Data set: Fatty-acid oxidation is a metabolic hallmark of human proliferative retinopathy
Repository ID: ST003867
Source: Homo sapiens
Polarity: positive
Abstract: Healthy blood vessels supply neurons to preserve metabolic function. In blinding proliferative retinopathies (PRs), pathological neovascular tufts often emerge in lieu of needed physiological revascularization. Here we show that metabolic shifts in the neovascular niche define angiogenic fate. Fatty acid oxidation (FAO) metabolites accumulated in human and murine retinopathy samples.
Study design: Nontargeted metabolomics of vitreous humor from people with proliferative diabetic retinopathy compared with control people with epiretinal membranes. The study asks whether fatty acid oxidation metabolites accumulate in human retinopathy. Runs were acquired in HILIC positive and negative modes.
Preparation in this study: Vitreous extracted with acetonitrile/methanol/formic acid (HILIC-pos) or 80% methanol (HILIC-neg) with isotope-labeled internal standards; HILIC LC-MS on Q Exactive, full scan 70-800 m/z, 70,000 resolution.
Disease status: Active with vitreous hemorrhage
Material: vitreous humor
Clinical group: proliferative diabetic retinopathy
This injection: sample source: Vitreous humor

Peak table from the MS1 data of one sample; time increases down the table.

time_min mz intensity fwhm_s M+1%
4.62 257.150 1.0e6 9 11
4.62 223.988 8.9e5 53 -
4.62 76.039 1.2e5 4 -
4.62 143.107 1.0e5 9 -
4.63 84.044 5.7e5 3 -
4.63 716.551 1.4e5 6 -
4.63 309.156 1.2e5 9 -
4.64 123.080 5.0e5 4 12
4.64 212.074 4.3e5 27 -
4.64 215.089 2.6e5 10 -
4.64 217.089 2.3e5 58 -
4.64 287.091 2.2e5 5 -
4.64 267.131 1.9e5 8 -
4.64 77.039 1.6e5 5 -
4.65 551.211 7.1e5 6 34
4.65 200.972 1.6e5 57 -
4.65 702.536 1.1e5 12 -
4.66 303.074 1.4e6 7 15
4.66 279.131 4.3e5 8 15
4.66 265.112 3.0e5 7 -
4.66 245.150 3.0e5 9 -
4.66 71.774 1.0e5 7 -
4.67 116.071 1.5e6 5 6
4.67 147.076 1.1e6 8 -
4.67 266.115 3.7e5 9 11
4.68 310.176 1.3e6 9 20
4.68 288.097 2.3e5 6 -
4.68 101.071 1.0e5 10 -
4.68 220.097 9.3e4 8 -
4.69 136.076 6.3e5 9 11
4.69 233.063 5.7e5 12 12
4.69 219.113 3.7e5 7 -
4.69 326.111 1.7e5 6 -
4.69 171.076 1.5e5 8 -
4.70 313.085 1.7e5 10 -
4.70 224.988 1.2e5 18 -
4.70 291.105 1.1e5 8 -
4.71 77.038 1.6e5 3 -
4.71 142.996 1.2e5 52 -
4.71 284.062 9.8e4 5 -
